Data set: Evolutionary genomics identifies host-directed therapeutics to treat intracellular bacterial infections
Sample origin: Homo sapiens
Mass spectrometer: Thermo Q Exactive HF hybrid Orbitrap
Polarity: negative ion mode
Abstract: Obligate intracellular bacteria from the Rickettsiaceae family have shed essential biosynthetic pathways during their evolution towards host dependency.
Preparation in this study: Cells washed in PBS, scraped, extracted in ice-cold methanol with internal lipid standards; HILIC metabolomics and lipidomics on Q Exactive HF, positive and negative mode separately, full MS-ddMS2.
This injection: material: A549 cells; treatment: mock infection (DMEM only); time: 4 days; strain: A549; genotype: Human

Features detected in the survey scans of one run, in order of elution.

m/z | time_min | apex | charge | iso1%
258.819 | 1.93 | 1.1e5 | - | -
217.878 | 1.93 | 1.0e5 | - | -
91.006 | 1.95 | 1.6e5 | - | -
215.881 | 1.96 | 2.9e5 | - | -
401.899 | 1.96 | 2.0e5 | - | -
214.821 | 1.96 | 1.3e5 | - | -
103.920 | 1.96 | 4.1e5 | - | -
166.051 | 1.96 | 2.5e5 | - | -
241.832 | 1.96 | 2.3e5 | - | -
214.823 | 1.96 | 1.1e5 | - | -
342.088 | 1.97 | 1.1e6 | 1 | 15
181.837 | 1.97 | 2.4e5 | - | -
359.078 | 1.98 | 1.2e6 | 1 | 12
179.840 | 1.98 | 2.6e5 | - | -
316.921 | 1.98 | 4.3e5 | - | -
309.860 | 1.98 | 4.0e5 | - | -
282.841 | 1.98 | 3.9e5 | - | -
221.875 | 1.98 | 1.6e5 | - | -
332.895 | 1.98 | 1.3e5 | - | -
214.940 | 1.98 | 1.2e5 | - | -
248.894 | 1.99 | 1.6e5 | - | -
223.872 | 2.00 | 1.1e5 | - | -
201.077 | 2.01 | 1.1e5 | - | -
182.046 | 2.03 | 4.3e5 | - | -
307.889 | 2.03 | 1.0e5 | - | -
305.892 | 2.04 | 1.1e5 | - | -
157.863 | 2.05 | 1.0e5 | - | -
202.929 | 2.07 | 1.2e5 | - | -
146.933 | 2.08 | 1.4e5 | - | -
153.868 | 2.09 | 5.2e5 | - | -
90.988 | 2.09 | 2.3e5 | - | -
112.023 | 2.10 | 1.5e5 | - | -
201.802 | 2.11 | 6.6e5 | - | -
155.866 | 2.11 | 3.3e5 | - | -
110.976 | 2.11 | 2.1e5 | - | -
176.837 | 2.11 | 1.8e5 | - | -
196.811 | 2.11 | 1.2e5 | - | -
206.860 | 2.11 | 1.0e5 | - | -
178.834 | 2.12 | 1.4e5 | - | -
135.895 | 2.12 | 1.2e5 | - | -
